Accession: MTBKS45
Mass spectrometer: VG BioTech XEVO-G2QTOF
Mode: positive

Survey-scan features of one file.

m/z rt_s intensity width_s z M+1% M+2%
131.533 497 2.8e2 1 - - -
199.991 498 3.5e2 2 - - -
169.978 498 3.3e2 0 - - -
110.520 498 3.3e2 1 - - -
159.967 499 2.8e2 1 - - -
154.991 499 4.4e2 4 - - -
156.967 499 3.0e2 1 - - -
171.992 499 2.8e2 1 - - -
182.986 500 6.5e2 6 - - -
184.983 500 3.9e2 1 - - -
186.984 500 3.6e2 3 - - -
113.015 502 3.5e2 1 - - -
199.990 502 4.5e2 1 - - -
171.150 502 2.8e2 3 - - -
130.967 502 6.2e2 2 - - -
113.963 503 3.6e2 1 - - -
158.004 503 3.7e2 1 - - -
154.990 503 3.3e2 3 - - -
110.521 503 5.2e2 1 - - -
186.980 503 2.9e2 4 - - -
111.521 503 5.6e2 3 - - -
182.985 503 5.0e2 2 - - -
182.962 504 2.7e2 2 - - -
171.992 505 3.2e2 1 - - -
171.149 505 3.4e2 1 - - -
128.951 505 3.5e2 3 - - -
158.002 505 4.4e2 0 - - -
199.988 506 3.6e2 2 - - -
184.989 506 5.6e2 2 - - -
110.523 506 3.6e2 1 - - -
110.520 507 4.1e2 0 - - -
186.984 507 2.8e2 1 - - -
112.519 507 4.6e2 1 - - -
111.523 508 5.2e2 2 - - -
111.117 508 3.1e2 2 - - -
129.128 509 4.2e2 4 - - -
113.017 509 3.7e2 1 - - -
109.021 510 2.9e2 1 - - -
113.963 510 3.7e2 1 - - -
169.981 510 4.0e2 1 - - -
137.990 511 2.8e2 1 - - -
154.990 511 4.4e2 1 - - -
130.967 511 4.2e2 1 - - -
141.959 511 5.7e2 14 - - -
128.952 512 3.0e2 2 - - -
139.988 512 4.7e2 1 - - -
112.519 513 3.5e2 4 - - -
154.989 513 3.4e2 1 - - -
169.976 513 2.8e2 1 - - -
141.984 514 3.1e2 0 - - -
110.522 515 4.5e2 2 - - -
159.966 515 3.2e2 1 - - -
141.962 515 3.4e2 1 - - -
137.989 515 3.2e2 2 - - -
130.967 515 4.1e2 2 - - -
111.521 515 6.0e2 1 - - -
158.003 516 3.6e2 5 - - -
112.519 516 3.1e2 1 - - -
199.988 516 3.2e2 1 - - -
186.982 517 3.4e2 3 - - -
186.980 518 3.2e2 0 - - -
199.983 518 3.4e2 1 - - -
128.950 518 3.0e2 1 - - -
141.962 518 4.4e2 1 - - -
112.519 519 3.6e2 1 - - -
220.181 519 2.7e2 1 - - -
110.520 519 4.2e2 1 - - -
128.951 520 3.9e2 1 - - -
113.017 520 3.6e2 4 - - -
220.177 521 2.7e2 0 - - -
139.988 521 4.6e2 4 - - -
112.518 521 3.8e2 1 - - -
111.523 521 4.8e2 2 - - -
154.993 521 3.4e2 1 - - -
199.169 521 2.9e2 1 - - -
171.148 522 2.9e2 1 - - -
128.952 522 3.9e2 3 - - -
154.991 523 3.5e2 1 - - -
111.117 523 3.1e2 3 - - -
112.519 523 4.1e2 3 - - -
137.989 523 3.2e2 1 - - -
110.519 524 3.0e2 1 - - -
110.521 524 4.1e2 1 - - -
171.150 524 3.7e2 1 - - -
143.960 524 2.8e2 1 - - -
219.176 524 3.4e2 1 - - -
137.986 524 3.0e2 2 - - -
186.985 524 3.9e2 1 - - -
111.524 524 5.2e2 1 - - -
131.533 524 3.1e2 1 - - -
154.989 525 3.5e2 1 - - -
186.982 525 4.0e2 3 - - -
199.992 526 2.9e2 0 - - -
139.989 526 4.3e2 3 - - -
184.988 526 6.3e2 1 1 17 -
154.966 526 2.7e2 2 - - -
169.979 527 2.8e2 2 - - -
128.949 527 2.7e2 2 - - -
139.988 528 4.9e2 4 - - -
279.094 528 2.7e2 2 - - -
130.967 528 3.9e2 4 - - -
141.959 528 5.9e2 7 - - -
154.992 529 3.5e2 3 - - -
171.992 529 2.9e2 3 - - -
171.149 530 3.5e2 1 - - -
199.988 530 3.3e2 2 - - -
143.959 530 2.8e2 1 - - -
128.951 530 3.2e2 3 - - -
110.522 531 4.4e2 1 - - -
186.982 531 4.3e2 1 - - -
171.148 531 3.7e2 1 - - -
130.967 531 4.7e2 1 - - -
159.964 531 2.9e2 1 - - -
241.886 531 2.9e2 1 - - -
156.993 531 2.7e2 0 - - -
128.950 532 3.2e2 3 - - -
113.017 532 4.0e2 1 - - -
181.124 533 5.0e2 1 - - -
110.523 533 2.9e2 1 - - -
112.517 533 2.9e2 2 - - -
171.151 533 2.8e2 1 - - -
213.149 533 3.9e2 1 - - -
199.988 533 3.2e2 1 - - -
158.000 533 2.9e2 1 - - -
181.122 534 3.8e2 2 - - -
140.995 534 3.0e2 1 - - -
154.990 534 4.0e2 6 - - -
110.522 534 3.1e2 1 - - -
113.016 535 4.4e2 1 - - -
112.521 535 3.9e2 1 - - -
182.987 535 6.1e2 1 - - -
169.978 535 3.1e2 2 - - -
141.983 535 3.3e2 2 - - -
113.019 535 3.0e2 1 - - -
184.990 535 5.5e2 1 - - -
158.003 536 2.7e2 2 - - -
241.884 536 3.2e2 1 - - -
112.519 536 4.4e2 1 - - -
171.149 537 3.7e2 1 - - -
182.986 537 6.3e2 4 - - -
113.017 537 4.4e2 1 - - -
113.964 537 3.6e2 2 - - -
186.982 537 4.7e2 1 - - -
368.293 538 3.0e2 2 - - -
110.520 538 4.4e2 1 - - -
154.993 538 3.5e2 3 - - -
359.240 538 3.2e2 1 - - -
139.989 538 4.2e2 2 - - -
110.522 538 4.6e2 1 - - -
113.964 539 3.4e2 1 - - -
375.215 539 3.7e2 3 - - -
368.299 540 6.4e2 2 - - -
241.885 540 3.4e2 0 - - -
182.964 540 3.2e2 2 - - -
113.017 540 4.2e2 1 - - -
182.987 540 4.3e2 1 - - -
158.002 541 3.4e2 1 - - -
186.979 541 2.9e2 1 - - -
137.988 541 2.9e2 2 - - -
143.960 541 2.8e2 1 - - -
154.991 541 3.9e2 3 - - -
139.988 542 4.0e2 2 - - -
186.984 542 3.2e2 1 - - -
141.960 542 4.7e2 2 - - -
110.522 542 4.2e2 1 - - -
354.291 542 4.6e2 1 - - -
156.992 542 2.7e2 1 - - -
354.280 543 3.3e2 1 - - -
199.992 543 2.9e2 2 - - -
112.518 543 4.1e2 1 - - -
130.965 544 3.1e2 2 - - -
110.521 544 3.9e2 1 - - -
186.986 544 2.7e2 1 - - -
159.964 545 2.8e2 1 - - -
186.981 545 4.3e2 1 - - -
112.521 546 3.4e2 1 - - -
112.519 546 4.4e2 2 - - -
113.014 546 3.5e2 1 - - -
130.967 547 3.9e2 2 - - -
113.963 547 2.8e2 1 - - -
199.990 547 3.7e2 1 - - -
139.992 548 2.9e2 1 - - -
130.008 548 2.9e2 0 - - -
113.961 549 3.3e2 1 - - -
113.016 549 4.0e2 2 - - -
113.021 549 4.2e2 1 - - -
139.988 549 6.4e2 1 - - -
112.518 549 2.8e2 3 - - -
109.020 550 2.8e2 1 - - -
141.959 550 5.7e2 1 - - -
143.959 550 2.9e2 1 - - -
113.017 550 4.6e2 12 - - -
223.989 551 2.8e2 1 - - -
110.521 551 3.2e2 3 - - -
182.963 551 2.8e2 4 - - -
141.956 553 3.3e2 2 - - -
109.022 553 3.2e2 1 - - -
112.520 553 3.6e2 4 - - -
110.522 553 3.2e2 2 - - -
182.991 554 3.1e2 1 - - -
